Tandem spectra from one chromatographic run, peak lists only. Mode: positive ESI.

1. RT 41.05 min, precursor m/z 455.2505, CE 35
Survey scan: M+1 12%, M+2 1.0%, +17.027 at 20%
{"mass_to_charge": [178.8557, 257.2388, 282.6875, 283.9397, 287.0879, 293.1567, 369.3253, 374.2658, 382.1811, 411.1683, 411.9387, 437.3389],
 "h": [3, 4, 3, 3, 23, 7, 6, 6, 4, 100, 6, 37]}

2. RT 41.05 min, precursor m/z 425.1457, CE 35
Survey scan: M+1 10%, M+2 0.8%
{"mass_to_charge": [254.2932, 263.0446, 283.0328, 301.1345, 305.0729, 319.2437, 339.1815, 349.2572, 357.1684, 358.2946, 380.4151, 389.0287, 406.3965, 407.2700],
 "h": [11, 54, 24, 35, 11, 13, 12, 12, 15, 33, 14, 19, 94, 100]}

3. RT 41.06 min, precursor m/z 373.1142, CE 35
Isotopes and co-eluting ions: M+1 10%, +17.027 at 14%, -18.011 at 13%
{"mass_to_charge": [149.1739, 179.0496, 196.7693, 247.1408, 257.1339, 285.9800, 310.8516, 327.3642, 328.3136, 334.2115, 354.3966, 355.2517, 357.1012, 364.2885],
 "h": [5, 7, 7, 7, 7, 10, 7, 7, 6, 9, 33, 100, 5, 13]}

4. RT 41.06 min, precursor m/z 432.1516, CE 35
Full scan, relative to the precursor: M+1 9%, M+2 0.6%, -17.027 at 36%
{"mass_to_charge": [126.9943, 213.0613, 230.9516, 248.9061, 257.1382, 275.0873, 378.3932, 379.0372, 387.1734, 396.3323, 397.0502, 413.4004, 414.1964, 414.8457],
 "h": [14, 23, 94, 60, 46, 23, 12, 100, 7, 12, 85, 18, 10, 36]}

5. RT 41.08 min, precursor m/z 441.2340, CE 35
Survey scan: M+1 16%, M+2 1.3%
{"mass_to_charge": [160.9579, 165.0011, 193.0307, 235.2787, 279.1634, 299.3212, 355.1452, 376.3201, 382.4469, 390.9296, 397.2203, 404.8425, 423.2312, 432.9187],
 "h": [4, 5, 100, 4, 28, 15, 5, 10, 7, 3, 35, 7, 29, 5]}

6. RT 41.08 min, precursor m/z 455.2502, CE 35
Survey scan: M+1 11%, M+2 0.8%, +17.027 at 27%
{"mass_to_charge": [257.1080, 275.1384, 282.2126, 287.1974, 291.3139, 369.3196, 374.2265, 390.2469, 409.2483, 411.2727, 412.4579, 420.3494, 437.2100, 446.1871],
 "h": [3, 5, 7, 23, 3, 5, 10, 3, 3, 100, 3, 4, 39, 8]}

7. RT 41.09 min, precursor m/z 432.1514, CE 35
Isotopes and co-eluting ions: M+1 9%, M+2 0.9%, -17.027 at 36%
{"mass_to_charge": [126.9529, 213.0409, 230.9310, 249.0423, 257.1221, 275.1763, 378.3413, 378.9903, 385.1060, 387.3842, 396.9892, 413.3801, 414.5009, 415.1476],
 "h": [24, 22, 100, 47, 46, 16, 8, 96, 6, 6, 84, 9, 33, 11]}

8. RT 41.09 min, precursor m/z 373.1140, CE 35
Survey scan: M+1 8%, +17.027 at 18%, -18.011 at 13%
{"mass_to_charge": [150.9626, 197.2175, 209.2379, 210.1456, 232.9559, 285.7529, 296.2649, 310.8607, 312.3113, 326.9015, 341.0108, 345.2234, 355.2015, 364.4218],
 "h": [7, 8, 8, 9, 7, 6, 6, 11, 9, 8, 10, 11, 100, 7]}

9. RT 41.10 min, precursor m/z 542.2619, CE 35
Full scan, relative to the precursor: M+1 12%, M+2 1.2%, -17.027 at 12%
{"mass_to_charge": [295.3095, 327.2263, 345.0938, 361.7275, 379.1299, 380.1823, 411.2620, 460.9570, 496.0502, 497.4133, 521.3853, 523.3743, 524.2783, 525.1553],
 "h": [4, 35, 43, 15, 7, 100, 10, 3, 5, 4, 4, 62, 65, 5]}

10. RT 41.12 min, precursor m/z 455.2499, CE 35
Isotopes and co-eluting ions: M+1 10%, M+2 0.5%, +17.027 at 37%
{"mass_to_charge": [273.7068, 287.1234, 289.0425, 305.0421, 369.2916, 374.1491, 374.7567, 381.0232, 393.3970, 411.3308, 436.3880, 437.3198, 438.1705, 446.4135],
 "h": [3, 18, 3, 7, 9, 15, 6, 6, 3, 100, 6, 38, 4, 4]}

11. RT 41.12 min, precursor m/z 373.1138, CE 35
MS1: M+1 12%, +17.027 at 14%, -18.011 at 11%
{"mass_to_charge": [147.1579, 151.0549, 178.9326, 197.0331, 285.0754, 308.9824, 316.9529, 327.2811, 328.3491, 329.2269, 330.1982, 334.6903, 337.1848, 355.2148],
 "h": [8, 6, 7, 17, 6, 9, 9, 10, 13, 5, 9, 7, 6, 100]}

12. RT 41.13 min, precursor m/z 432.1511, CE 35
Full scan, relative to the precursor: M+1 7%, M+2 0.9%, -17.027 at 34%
{"mass_to_charge": [126.9341, 213.0410, 230.9456, 248.9746, 257.0124, 274.9991, 343.0682, 361.0930, 378.8801, 395.1843, 396.8942, 413.2827, 414.3143, 414.9729],
 "h": [15, 13, 100, 69, 32, 11, 7, 6, 99, 7, 80, 18, 23, 21]}

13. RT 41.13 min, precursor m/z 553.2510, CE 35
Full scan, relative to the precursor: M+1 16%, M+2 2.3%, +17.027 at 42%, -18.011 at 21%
{"mass_to_charge": [345.1266, 364.0146, 369.1839, 387.0239, 405.1486, 406.1109, 423.2089, 446.4620, 507.1943, 508.2838, 509.2151, 534.6417, 535.3722, 544.1835],
 "h": [14, 15, 16, 16, 68, 16, 100, 13, 18, 13, 19, 48, 78, 26]}

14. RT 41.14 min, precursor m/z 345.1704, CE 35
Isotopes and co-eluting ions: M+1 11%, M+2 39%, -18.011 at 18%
{"mass_to_charge": [165.1200, 183.0714, 313.2369, 326.6517, 327.2661, 336.3136],
 "h": [3, 5, 4, 13, 100, 7]}

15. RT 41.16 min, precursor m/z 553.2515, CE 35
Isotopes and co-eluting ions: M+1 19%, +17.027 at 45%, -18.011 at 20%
{"mass_to_charge": [214.0568, 286.2277, 287.3142, 405.2062, 423.1918, 476.7389, 493.3073, 508.2589, 517.2137, 521.4700, 523.2355, 534.3462, 535.2025, 544.1901],
 "h": [10, 11, 9, 68, 49, 10, 8, 11, 8, 9, 8, 22, 100, 15]}

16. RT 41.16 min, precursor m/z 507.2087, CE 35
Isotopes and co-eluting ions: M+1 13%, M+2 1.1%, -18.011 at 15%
{"mass_to_charge": [294.9138, 315.3059, 327.2291, 331.1388, 345.2990, 374.4314, 443.5109, 461.1881, 471.4897, 476.8365, 477.4638, 483.8191, 489.2187, 497.8528],
 "h": [4, 7, 15, 13, 4, 3, 7, 12, 10, 14, 10, 4, 100, 6]}

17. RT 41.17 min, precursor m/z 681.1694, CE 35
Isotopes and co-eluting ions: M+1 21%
{"mass_to_charge": [271.1365, 433.2193, 475.1988, 519.1547, 595.1185, 637.2173, 662.4756, 663.3055],
 "h": [75, 100, 3, 58, 59, 13, 3, 10]}

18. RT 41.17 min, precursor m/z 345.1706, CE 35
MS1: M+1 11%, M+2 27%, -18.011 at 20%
{"mass_to_charge": [137.0302, 165.0925, 182.9419, 295.1829, 313.0526, 317.2970, 327.1911],
 "h": [4, 4, 5, 5, 4, 3, 100]}

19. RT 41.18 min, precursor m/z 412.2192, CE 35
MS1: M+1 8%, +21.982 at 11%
{"mass_to_charge": [134.1571, 157.0365, 213.0838, 228.1465, 232.7478, 244.8532, 249.0776, 275.0906, 292.8652, 294.9135, 310.8991, 383.6774, 393.3955, 394.3156],
 "h": [7, 10, 10, 7, 7, 7, 12, 31, 75, 9, 72, 10, 31, 100]}

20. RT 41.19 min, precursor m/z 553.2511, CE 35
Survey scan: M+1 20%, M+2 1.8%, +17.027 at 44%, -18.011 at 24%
{"mass_to_charge": [213.2000, 373.1220, 376.2122, 405.2476, 406.1952, 423.2958, 424.3337, 464.5345, 474.0057, 507.0180, 508.3686, 509.3312, 535.3036, 537.3425],
 "h": [10, 11, 11, 25, 33, 66, 21, 15, 12, 14, 13, 22, 100, 12]}

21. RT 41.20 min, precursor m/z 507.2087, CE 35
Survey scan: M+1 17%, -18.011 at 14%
{"mass_to_charge": [299.0638, 315.2328, 327.3922, 331.2838, 343.2666, 344.3195, 345.1272, 375.2708, 389.2972, 426.3780, 471.3956, 477.0427, 489.2834],
 "h": [5, 5, 3, 8, 7, 5, 4, 3, 4, 13, 14, 20, 100]}

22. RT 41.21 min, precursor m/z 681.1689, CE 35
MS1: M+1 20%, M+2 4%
{"mass_to_charge": [271.0691, 433.1409, 519.1830, 595.1808, 637.2144, 663.2982],
 "h": [73, 100, 60, 57, 9, 9]}

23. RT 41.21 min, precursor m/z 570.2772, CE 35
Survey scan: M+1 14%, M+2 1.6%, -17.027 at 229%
{"mass_to_charge": [327.1299, 344.8602, 471.2827, 489.0153, 506.5435, 507.1810, 534.3377, 535.2789, 551.6905, 552.6990],
 "h": [12, 12, 9, 25, 14, 56, 13, 40, 11, 100]}

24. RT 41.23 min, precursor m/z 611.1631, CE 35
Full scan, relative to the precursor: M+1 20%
{"mass_to_charge": [287.0960, 431.2677, 449.0654],
 "h": [100, 3, 31]}

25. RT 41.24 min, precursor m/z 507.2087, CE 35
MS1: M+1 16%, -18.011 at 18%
{"mass_to_charge": [299.2585, 327.2196, 331.2476, 333.2541, 345.2372, 447.4666, 461.4236, 471.2555, 477.2975, 489.2974],
 "h": [6, 6, 9, 3, 10, 9, 6, 12, 14, 100]}

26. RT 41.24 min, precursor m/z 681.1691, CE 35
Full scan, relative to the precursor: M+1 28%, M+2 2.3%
{"mass_to_charge": [271.1066, 433.1348, 519.1767, 595.1036, 637.2167, 663.2663],
 "h": [68, 100, 59, 55, 13, 9]}

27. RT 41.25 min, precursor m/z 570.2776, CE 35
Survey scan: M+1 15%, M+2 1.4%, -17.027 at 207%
{"mass_to_charge": [295.2232, 327.1975, 345.0528, 393.2561, 408.2505, 471.1604, 489.2792, 507.0058, 535.1846, 551.4293, 552.7823],
 "h": [3, 14, 8, 4, 3, 15, 26, 66, 62, 17, 100]}

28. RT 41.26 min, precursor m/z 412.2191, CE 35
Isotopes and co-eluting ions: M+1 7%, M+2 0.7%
{"mass_to_charge": [174.8666, 213.0429, 230.7988, 247.2932, 275.1936, 287.8647, 292.9618, 310.9694, 326.1826, 358.4379, 368.2587, 387.1968, 394.3169, 402.8108],
 "h": [5, 9, 6, 7, 36, 5, 87, 100, 6, 6, 6, 6, 69, 13]}

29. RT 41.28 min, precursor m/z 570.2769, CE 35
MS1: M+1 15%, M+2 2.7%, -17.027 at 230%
{"mass_to_charge": [218.9265, 295.1855, 327.1517, 338.9611, 344.9139, 408.2155, 471.2534, 489.1622, 507.0787, 534.3784, 535.2639, 551.2242, 552.3857, 553.0320],
 "h": [3, 4, 17, 4, 10, 4, 12, 24, 100, 15, 56, 19, 74, 62]}

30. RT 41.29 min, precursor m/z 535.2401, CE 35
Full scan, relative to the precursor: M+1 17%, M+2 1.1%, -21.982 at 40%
{"mass_to_charge": [183.1778, 327.2334, 359.3307, 367.4146, 372.3795, 435.1382, 442.9682, 449.4894, 453.3073, 471.2902, 489.1917, 491.4564, 517.2452, 526.4044],
 "h": [9, 18, 31, 6, 7, 18, 13, 7, 9, 66, 100, 70, 42, 6]}

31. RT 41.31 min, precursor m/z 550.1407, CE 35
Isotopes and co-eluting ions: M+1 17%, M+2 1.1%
{"mass_to_charge": [178.0587, 181.0267, 213.0490, 215.1010, 301.2031, 302.1294, 417.1842, 461.1295, 464.1451, 504.1089, 506.1434, 514.2460, 531.3926, 532.2521],
 "h": [8, 12, 82, 5, 10, 100, 6, 37, 25, 9, 13, 7, 6, 13]}

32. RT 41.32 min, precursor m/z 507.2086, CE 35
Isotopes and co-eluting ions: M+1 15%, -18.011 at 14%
{"mass_to_charge": [333.1559, 491.3246],
 "h": [12, 100]}

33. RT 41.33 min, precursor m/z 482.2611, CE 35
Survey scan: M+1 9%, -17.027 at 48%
{"mass_to_charge": [200.0550, 239.8006, 275.8929, 326.9216, 333.3940, 343.0102, 379.1193, 401.1294, 438.3406, 439.4064, 446.3090, 451.1422, 464.0798, 464.6898],
 "h": [12, 13, 22, 11, 11, 11, 12, 13, 27, 22, 19, 11, 100, 46]}

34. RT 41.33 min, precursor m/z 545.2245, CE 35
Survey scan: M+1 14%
{"mass_to_charge": [189.1154, 191.1104, 207.1389, 350.9662, 365.1908, 368.9354, 382.3712, 383.3845, 411.2497, 413.3943, 491.3583, 501.5300, 509.3117, 526.9381],
 "h": [5, 24, 27, 13, 5, 14, 6, 6, 4, 4, 4, 5, 5, 100]}

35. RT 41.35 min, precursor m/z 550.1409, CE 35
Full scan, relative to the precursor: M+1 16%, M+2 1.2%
{"mass_to_charge": [177.9389, 181.0086, 212.9850, 215.0027, 284.6887, 302.0098, 417.0769, 461.0396, 464.2377, 504.1674, 506.1952, 514.3310, 531.4442, 532.2587],
 "h": [8, 9, 86, 6, 4, 100, 5, 32, 28, 6, 10, 4, 5, 15]}

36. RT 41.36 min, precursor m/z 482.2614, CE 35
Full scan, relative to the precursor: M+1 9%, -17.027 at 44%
{"mass_to_charge": [359.1810, 361.8436, 381.4517, 401.7719, 422.7795, 435.7643, 438.2001, 439.4382, 452.2719, 454.8015, 460.1192, 463.2669, 464.3579, 469.0549],
 "h": [15, 9, 16, 10, 10, 18, 11, 9, 9, 20, 13, 9, 100, 14]}

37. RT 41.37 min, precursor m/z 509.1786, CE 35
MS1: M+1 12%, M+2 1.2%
{"mass_to_charge": [333.2180, 491.2903],
 "h": [9, 100]}

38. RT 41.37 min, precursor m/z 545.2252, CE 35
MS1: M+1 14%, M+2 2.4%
{"mass_to_charge": [189.1272, 191.1522, 207.2078, 231.0997, 351.1830, 364.0737, 365.2110, 369.0182, 383.3256, 413.0525, 499.4247, 526.4188, 527.2452, 537.9276],
 "h": [17, 40, 38, 9, 16, 19, 11, 43, 18, 12, 8, 31, 100, 10]}

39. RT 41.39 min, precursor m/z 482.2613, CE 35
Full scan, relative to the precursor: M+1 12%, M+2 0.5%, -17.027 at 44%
{"mass_to_charge": [205.0126, 240.2630, 265.2248, 280.0584, 301.0215, 346.9967, 350.3901, 360.3191, 380.0632, 407.0994, 417.2473, 435.2292, 464.3112, 466.0798],
 "h": [9, 7, 11, 11, 7, 10, 12, 12, 6, 8, 11, 7, 100, 6]}

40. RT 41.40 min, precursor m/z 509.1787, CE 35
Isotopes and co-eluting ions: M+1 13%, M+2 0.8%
{"mass_to_charge": [333.1661, 491.2307],
 "h": [12, 100]}

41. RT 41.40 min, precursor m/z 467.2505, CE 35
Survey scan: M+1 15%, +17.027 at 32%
{"mass_to_charge": [259.1323, 305.2358, 393.2982, 403.7816, 405.3158, 406.3578, 407.3622, 422.4386, 423.3296, 424.4295, 431.2178, 448.9198, 449.9920, 457.6584],
 "h": [10, 13, 15, 11, 22, 100, 19, 14, 11, 12, 11, 69, 15, 38]}

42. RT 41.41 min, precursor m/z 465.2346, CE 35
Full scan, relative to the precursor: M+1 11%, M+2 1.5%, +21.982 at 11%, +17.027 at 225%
{"mass_to_charge": [284.0653, 303.2141, 326.3222, 390.2916, 399.9051, 406.1813, 406.7959, 419.2133, 421.0146, 423.4127, 427.9890, 443.5435, 447.2256, 450.9581],
 "h": [23, 17, 8, 7, 12, 45, 8, 11, 18, 16, 8, 6, 100, 10]}

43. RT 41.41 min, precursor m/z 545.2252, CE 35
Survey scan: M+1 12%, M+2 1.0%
{"mass_to_charge": [189.1742, 191.1943, 207.1751, 351.0891, 369.1323, 381.0237, 382.3934, 383.2952, 407.2392, 485.0694, 509.1060, 526.4031, 527.2081, 535.6696],
 "h": [7, 51, 33, 30, 41, 8, 9, 14, 8, 8, 22, 12, 100, 7]}

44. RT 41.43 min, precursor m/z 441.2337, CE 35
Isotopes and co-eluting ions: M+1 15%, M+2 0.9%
{"mass_to_charge": [229.0387, 254.2320, 271.0747, 289.1846, 301.2291, 309.0723, 324.1003, 365.2355, 367.9109, 377.1568, 397.3417, 411.7250, 423.3261, 432.4317],
 "h": [10, 10, 11, 36, 11, 7, 7, 7, 10, 7, 100, 15, 97, 14]}

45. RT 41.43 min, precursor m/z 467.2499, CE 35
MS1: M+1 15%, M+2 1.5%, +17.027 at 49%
{"mass_to_charge": [146.9174, 155.1255, 204.9109, 310.1433, 335.3905, 395.3405, 406.3278, 407.4580, 435.9479, 448.3150, 449.2990, 450.9475, 451.7717, 458.7852],
 "h": [3, 5, 13, 6, 5, 5, 100, 14, 6, 24, 52, 7, 12, 5]}

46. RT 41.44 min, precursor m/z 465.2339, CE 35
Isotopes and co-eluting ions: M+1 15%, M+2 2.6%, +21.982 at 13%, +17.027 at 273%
{"mass_to_charge": [175.0220, 217.1535, 280.2931, 284.1152, 296.1824, 303.1533, 317.2642, 327.2650, 399.7863, 421.2847, 433.2408, 446.7003, 447.3409, 448.2292],
 "h": [12, 19, 24, 25, 14, 32, 14, 25, 11, 13, 15, 78, 100, 15]}

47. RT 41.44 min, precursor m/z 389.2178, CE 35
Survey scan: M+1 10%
{"mass_to_charge": [182.1465, 209.1735, 227.1174, 243.1569, 285.1673, 303.2019, 308.3265, 321.0067, 333.2531, 345.2733, 357.2125, 371.1665, 375.3711],
 "h": [3, 4, 27, 3, 3, 4, 3, 5, 6, 100, 4, 34, 4]}

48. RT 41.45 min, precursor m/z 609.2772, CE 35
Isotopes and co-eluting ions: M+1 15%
{"mass_to_charge": [485.4414, 516.0142, 539.7104, 573.4567, 590.6693, 591.3842],
 "h": [3, 100, 4, 8, 8, 13]}

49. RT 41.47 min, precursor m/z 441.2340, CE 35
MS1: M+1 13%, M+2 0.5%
{"mass_to_charge": [193.0336, 234.8713, 254.0918, 271.2344, 279.2097, 289.0679, 301.3457, 327.2207, 385.8985, 395.2955, 397.3758, 405.2704, 423.2621, 425.4522],
 "h": [9, 17, 7, 15, 8, 80, 13, 7, 7, 17, 92, 29, 100, 13]}

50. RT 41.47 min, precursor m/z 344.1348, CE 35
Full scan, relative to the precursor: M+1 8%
{"mass_to_charge": [162.9113, 165.0473, 325.2426, 326.2060, 326.8105],
 "h": [4, 25, 11, 31, 100]}

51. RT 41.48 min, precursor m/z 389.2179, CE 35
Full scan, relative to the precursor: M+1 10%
{"mass_to_charge": [205.2250, 209.1287, 227.1228, 261.0744, 303.1152, 323.0385, 333.2142, 343.3126, 345.2670, 353.2812, 357.2279, 366.3734, 371.2352, 380.4482],
 "h": [5, 8, 51, 7, 7, 11, 7, 5, 100, 10, 14, 7, 72, 17]}

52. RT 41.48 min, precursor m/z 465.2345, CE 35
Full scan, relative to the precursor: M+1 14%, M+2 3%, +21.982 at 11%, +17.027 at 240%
{"mass_to_charge": [232.7489, 302.2270, 303.1346, 317.2993, 324.3171, 333.3229, 406.8297, 415.3182, 419.2906, 420.4950, 423.9326, 429.3171, 442.8657, 447.2317],
 "h": [10, 9, 66, 46, 14, 10, 16, 13, 10, 23, 10, 21, 12, 100]}

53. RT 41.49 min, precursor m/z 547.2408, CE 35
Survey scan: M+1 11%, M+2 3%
{"mass_to_charge": [208.9558, 296.2482, 371.0786, 385.2827, 415.4723, 501.3016, 528.6853, 529.4422],
 "h": [3, 4, 6, 100, 3, 3, 8, 11]}

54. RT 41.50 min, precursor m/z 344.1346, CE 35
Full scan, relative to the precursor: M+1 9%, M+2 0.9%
{"mass_to_charge": [165.0347, 325.3192, 326.8043],
 "h": [20, 7, 100]}

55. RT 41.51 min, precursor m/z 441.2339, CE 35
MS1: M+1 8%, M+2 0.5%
{"mass_to_charge": [192.9908, 230.8333, 235.2347, 248.0924, 271.2080, 278.3262, 289.1082, 355.2577, 377.9550, 379.2617, 387.4203, 397.2490, 423.2928, 424.4882],
 "h": [6, 5, 6, 8, 11, 7, 74, 11, 8, 8, 8, 100, 48, 5]}

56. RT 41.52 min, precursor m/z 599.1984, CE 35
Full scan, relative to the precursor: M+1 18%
{"mass_to_charge": [461.1544, 475.2659, 476.3560, 479.1249, 485.1974, 515.1404, 527.2367, 545.2673, 563.1597, 580.4932, 581.1392],
 "h": [19, 14, 12, 9, 6, 4, 10, 10, 100, 5, 82]}

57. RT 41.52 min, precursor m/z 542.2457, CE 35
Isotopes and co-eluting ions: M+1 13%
{"mass_to_charge": [308.8740, 344.9485, 361.3734, 362.7527, 378.1505, 379.2457, 380.1971, 451.3776, 496.2735, 498.3488, 506.3073, 522.7209, 523.3430, 524.2682],
 "h": [10, 13, 7, 43, 29, 15, 18, 8, 7, 14, 10, 6, 100, 64]}

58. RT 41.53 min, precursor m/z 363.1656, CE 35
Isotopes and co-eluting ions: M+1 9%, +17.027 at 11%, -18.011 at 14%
{"mass_to_charge": [126.9824, 189.0364, 199.1185, 200.9284, 240.9727, 255.2752, 261.1970, 302.3537, 316.9376, 327.0660, 333.0969, 335.2657, 342.2755, 345.1222],
 "h": [11, 8, 9, 10, 4, 4, 16, 4, 5, 22, 5, 7, 5, 100]}

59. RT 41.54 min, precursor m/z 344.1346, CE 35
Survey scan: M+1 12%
{"mass_to_charge": [164.9329, 325.3667, 326.6972],
 "h": [21, 4, 100]}

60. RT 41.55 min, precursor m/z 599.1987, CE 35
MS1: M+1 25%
{"mass_to_charge": [461.2181, 475.2374, 476.1844, 479.1062, 485.2568, 515.1091, 527.1845, 545.2676, 563.1542, 580.5965, 581.2404],
 "h": [20, 11, 4, 10, 5, 4, 9, 9, 100, 9, 87]}

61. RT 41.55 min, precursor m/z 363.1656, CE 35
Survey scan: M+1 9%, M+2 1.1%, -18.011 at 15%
{"mass_to_charge": [127.1049, 133.1745, 220.7954, 258.1448, 290.9535, 301.8384, 305.2901, 309.2355, 319.2880, 321.0566, 327.1234, 345.2188, 353.7315, 354.4266],
 "h": [6, 5, 5, 5, 8, 6, 8, 16, 10, 11, 19, 100, 5, 8]}

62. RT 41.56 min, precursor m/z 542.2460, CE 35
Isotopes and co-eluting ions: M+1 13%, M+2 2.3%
{"mass_to_charge": [309.1557, 361.1264, 362.2892, 362.9653, 378.1329, 379.1815, 380.2430, 497.3314, 498.3993, 505.2239, 509.7214, 514.4594, 523.2711, 524.3909],
 "h": [43, 13, 17, 83, 85, 21, 48, 7, 26, 9, 11, 33, 100, 62]}

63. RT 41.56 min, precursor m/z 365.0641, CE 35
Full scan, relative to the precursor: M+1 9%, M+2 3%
{"mass_to_charge": [136.0626, 145.0377, 201.0211, 243.1531, 259.1780, 261.2447, 301.2678, 302.8013, 310.9415, 319.2939, 329.2698, 346.2052, 347.2531, 348.2199],
 "h": [12, 12, 79, 12, 25, 37, 9, 20, 9, 18, 17, 100, 92, 38]}

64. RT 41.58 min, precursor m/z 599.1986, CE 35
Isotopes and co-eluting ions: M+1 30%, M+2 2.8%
{"mass_to_charge": [461.1397, 475.3010, 479.0759, 485.2737, 515.1071, 527.1722, 545.2531, 563.2210, 581.1076],
 "h": [20, 5, 10, 4, 5, 11, 10, 100, 89]}

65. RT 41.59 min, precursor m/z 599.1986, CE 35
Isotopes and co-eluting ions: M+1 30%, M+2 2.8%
{"mass_to_charge": [383.2496, 436.5212, 462.0557, 471.3657, 480.1577, 528.3115, 546.3148, 553.2966, 563.7469, 564.3487, 582.1476],
 "h": [3, 3, 7, 4, 6, 7, 8, 4, 19, 51, 100]}

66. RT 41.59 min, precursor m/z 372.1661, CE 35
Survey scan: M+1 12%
{"mass_to_charge": [133.0600, 147.0016, 165.0779, 210.0866, 217.2249, 225.0306, 225.9319, 310.1651, 326.8451, 353.1461, 354.3202, 355.1402, 358.3635, 362.7419],
 "h": [9, 21, 100, 9, 14, 14, 11, 11, 90, 35, 71, 15, 9, 26]}

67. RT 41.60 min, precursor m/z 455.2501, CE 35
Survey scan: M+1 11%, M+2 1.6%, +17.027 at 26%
{"mass_to_charge": [235.2571, 281.2514, 305.0287, 327.9029, 391.4812, 401.4559, 411.3177, 427.0652, 431.2850, 433.0287, 436.5335, 437.2669, 440.7345, 446.7150],
 "h": [6, 7, 5, 5, 6, 5, 48, 5, 13, 6, 13, 100, 6, 15]}

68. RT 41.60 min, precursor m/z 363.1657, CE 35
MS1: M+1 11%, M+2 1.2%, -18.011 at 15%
{"mass_to_charge": [115.0201, 121.9127, 127.0170, 135.1262, 200.9589, 257.0593, 258.9648, 271.3091, 303.3603, 309.0445, 317.1397, 319.3414, 335.3211, 345.2259],
 "h": [5, 3, 7, 4, 5, 6, 7, 3, 7, 28, 4, 13, 22, 100]}

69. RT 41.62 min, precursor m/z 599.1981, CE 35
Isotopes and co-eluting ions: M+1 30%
{"mass_to_charge": [417.2531, 428.2475, 438.2892, 461.6757, 462.3277, 494.2656, 516.2224, 528.5319, 546.3364, 551.2521, 563.1668, 564.2311, 581.4253, 582.2539],
 "h": [7, 7, 8, 14, 9, 8, 8, 17, 7, 8, 25, 99, 39, 100]}

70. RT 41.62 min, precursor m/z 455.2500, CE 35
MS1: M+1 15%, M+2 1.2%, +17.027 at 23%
{"mass_to_charge": [245.0621, 275.3296, 276.8646, 289.2491, 304.2411, 305.0041, 346.1208, 349.2690, 382.3671, 411.3306, 424.1921, 427.4722, 437.3310, 446.4802],
 "h": [7, 17, 7, 12, 8, 7, 7, 8, 8, 80, 10, 14, 100, 37]}

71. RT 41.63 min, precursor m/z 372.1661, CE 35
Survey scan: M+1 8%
{"mass_to_charge": [146.9252, 162.8111, 165.0693, 182.9906, 217.1013, 225.9670, 230.2228, 265.1638, 326.3725, 327.2995, 352.1583, 354.3741, 354.9982, 363.2365],
 "h": [8, 8, 100, 6, 13, 11, 6, 9, 74, 24, 23, 38, 7, 13]}

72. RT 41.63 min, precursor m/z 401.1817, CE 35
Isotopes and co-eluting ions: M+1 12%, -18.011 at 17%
{"mass_to_charge": [365.1085, 383.2303],
 "h": [9, 100]}

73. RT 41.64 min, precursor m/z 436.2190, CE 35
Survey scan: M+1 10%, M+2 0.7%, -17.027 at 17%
{"mass_to_charge": [158.0317, 211.1568, 212.1945, 272.1917, 273.2924, 274.1027, 289.1624, 334.2208, 349.3861, 361.2999, 390.0736, 392.4771, 408.4068, 418.4371],
 "h": [19, 21, 12, 28, 26, 22, 13, 14, 13, 22, 22, 22, 13, 100]}

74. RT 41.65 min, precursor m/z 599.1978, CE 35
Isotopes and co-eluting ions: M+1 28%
{"mass_to_charge": [461.1642, 462.1094, 479.9774, 486.3956, 516.1761, 546.3901, 563.0186, 564.1466, 573.3228, 581.3294, 582.2766, 591.2052],
 "h": [4, 14, 7, 10, 4, 3, 11, 79, 4, 37, 100, 3]}

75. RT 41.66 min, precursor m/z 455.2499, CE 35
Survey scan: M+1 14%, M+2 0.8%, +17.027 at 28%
{"mass_to_charge": [206.2622, 288.2506, 289.1193, 300.9193, 318.2800, 364.8073, 381.1881, 408.1829, 411.3157, 412.3679, 414.8372, 421.2336, 426.3974, 437.3287],
 "h": [7, 9, 15, 8, 7, 6, 8, 9, 100, 11, 20, 9, 7, 67]}

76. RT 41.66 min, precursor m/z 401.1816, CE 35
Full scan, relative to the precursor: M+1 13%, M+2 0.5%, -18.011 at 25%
{"mass_to_charge": [365.1902, 383.2392],
 "h": [6, 100]}

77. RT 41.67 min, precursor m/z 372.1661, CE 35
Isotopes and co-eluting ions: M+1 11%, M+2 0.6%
{"mass_to_charge": [138.1201, 163.0167, 165.0423, 225.1342, 242.9972, 308.3513, 309.9091, 326.9332, 339.2231, 352.1422, 353.1548, 354.2190, 355.3430, 363.1852],
 "h": [6, 14, 100, 12, 7, 7, 9, 34, 8, 9, 16, 47, 21, 13]}

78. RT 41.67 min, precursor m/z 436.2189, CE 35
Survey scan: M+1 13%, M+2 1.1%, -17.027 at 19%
{"mass_to_charge": [211.2340, 233.0595, 249.0804, 273.2539, 274.0258, 292.1136, 301.1927, 310.1621, 346.7358, 401.1233, 412.7334, 417.2066, 418.3974, 422.0961],
 "h": [43, 18, 16, 25, 23, 20, 22, 16, 22, 25, 15, 22, 100, 16]}

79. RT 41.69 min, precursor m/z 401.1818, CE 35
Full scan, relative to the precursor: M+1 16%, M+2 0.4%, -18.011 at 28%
{"mass_to_charge": [365.2033, 383.2012],
 "h": [4, 100]}

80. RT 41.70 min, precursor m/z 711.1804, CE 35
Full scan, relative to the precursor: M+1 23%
{"mass_to_charge": [301.1345, 463.0868, 505.1526, 549.1003, 625.1310, 667.2490],
 "h": [54, 27, 6, 100, 18, 5]}

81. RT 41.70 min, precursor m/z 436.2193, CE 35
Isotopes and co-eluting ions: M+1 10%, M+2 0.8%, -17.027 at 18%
{"mass_to_charge": [260.2452, 264.8848, 271.1190, 273.1922, 289.2606, 345.6763, 375.4167, 393.1310, 401.3205, 407.4303, 417.2603, 418.0300, 421.3669, 424.2192],
 "h": [16, 13, 16, 11, 18, 20, 11, 19, 20, 15, 35, 100, 11, 17]}

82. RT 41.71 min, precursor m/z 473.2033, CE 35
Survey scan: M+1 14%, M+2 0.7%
{"mass_to_charge": [207.1246, 224.9514, 320.9298, 367.2451, 377.3343, 383.3752, 384.2933, 413.2060, 421.6738, 429.1703, 435.1568, 454.3467, 455.2267, 456.2879],
 "h": [36, 27, 21, 18, 15, 100, 25, 15, 16, 56, 54, 42, 95, 20]}

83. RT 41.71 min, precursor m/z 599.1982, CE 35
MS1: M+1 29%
{"mass_to_charge": [425.1325, 437.2568, 438.2368, 439.1470, 463.2365, 478.6800, 481.2427, 487.3004, 529.2365, 533.9675, 557.1147, 565.2306, 582.5513, 583.2784],
 "h": [17, 9, 5, 8, 27, 5, 6, 14, 7, 5, 18, 59, 12, 100]}

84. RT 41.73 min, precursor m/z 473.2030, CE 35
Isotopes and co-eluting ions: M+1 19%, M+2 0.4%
{"mass_to_charge": [207.0978, 225.1443, 367.2943, 383.3579, 384.3274, 385.1579, 411.1665, 413.2827, 420.9663, 429.2071, 435.0459, 435.9518, 454.9865, 456.1496],
 "h": [32, 17, 24, 100, 14, 18, 13, 13, 26, 94, 86, 26, 94, 51]}

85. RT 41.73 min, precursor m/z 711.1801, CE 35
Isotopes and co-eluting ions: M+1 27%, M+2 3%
{"mass_to_charge": [301.1092, 463.2047, 505.2308, 549.1646, 625.1852, 667.2454],
 "h": [54, 27, 5, 100, 19, 4]}

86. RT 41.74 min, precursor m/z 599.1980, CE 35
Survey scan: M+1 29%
{"mass_to_charge": [197.1349, 381.2176, 425.2049, 439.5197, 462.1792, 488.7669, 497.2536, 529.0453, 534.2230, 547.2853, 557.3511, 565.2838, 583.1390, 591.7809],
 "h": [6, 16, 35, 6, 6, 6, 7, 8, 7, 11, 51, 60, 100, 13]}

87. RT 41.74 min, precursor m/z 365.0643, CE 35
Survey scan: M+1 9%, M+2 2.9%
{"mass_to_charge": [107.0435, 135.0242, 166.0614, 200.8987, 217.1003, 231.0026, 243.1712, 259.1626, 261.1384, 321.2010, 329.3077, 346.2530, 347.1905, 348.2235],
 "h": [21, 13, 19, 64, 37, 29, 32, 84, 31, 17, 23, 41, 86, 100]}

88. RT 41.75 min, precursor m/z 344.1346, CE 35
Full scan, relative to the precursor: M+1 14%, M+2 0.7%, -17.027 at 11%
{"mass_to_charge": [152.1197, 164.8746, 182.0187, 184.0772, 212.0097, 225.2613, 255.2460, 257.1878, 289.1170, 302.8497, 315.3851, 317.2317, 327.2895, 327.9984],
 "h": [9, 8, 9, 9, 10, 8, 7, 9, 9, 8, 8, 43, 100, 11]}

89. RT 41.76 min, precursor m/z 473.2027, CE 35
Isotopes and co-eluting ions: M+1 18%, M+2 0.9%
{"mass_to_charge": [207.1286, 224.9368, 231.0619, 293.9740, 311.2444, 357.4343, 383.3945, 384.3244, 429.2034, 435.0481, 436.4212, 437.3682, 454.9375, 456.0983],
 "h": [94, 23, 16, 16, 12, 17, 49, 33, 70, 24, 15, 32, 100, 67]}

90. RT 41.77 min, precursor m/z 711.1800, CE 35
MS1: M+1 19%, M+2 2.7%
{"mass_to_charge": [301.0906, 463.1063, 505.2255, 549.1651, 625.1506, 667.1628, 693.2821],
 "h": [54, 27, 6, 100, 15, 3, 3]}

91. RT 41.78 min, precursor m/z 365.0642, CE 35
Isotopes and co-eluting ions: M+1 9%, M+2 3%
{"mass_to_charge": [135.1798, 189.0719, 201.0598, 217.1759, 231.0193, 243.1767, 259.0654, 261.1922, 279.2856, 319.2563, 321.1795, 346.1857, 347.1652, 348.1780],
 "h": [10, 14, 70, 19, 24, 19, 51, 22, 19, 17, 11, 18, 100, 72]}

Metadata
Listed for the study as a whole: Petroselinum crispum, blank sample
Mass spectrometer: LTQ-FT (Thermo Fisher Scientific)
Run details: treatment: cultivation shelf grown, 34S labeled; organism: Petroselinum crispum; tissue: shoot; cultivar: Paramount
Project: LC-MS analysis of parsley
Repository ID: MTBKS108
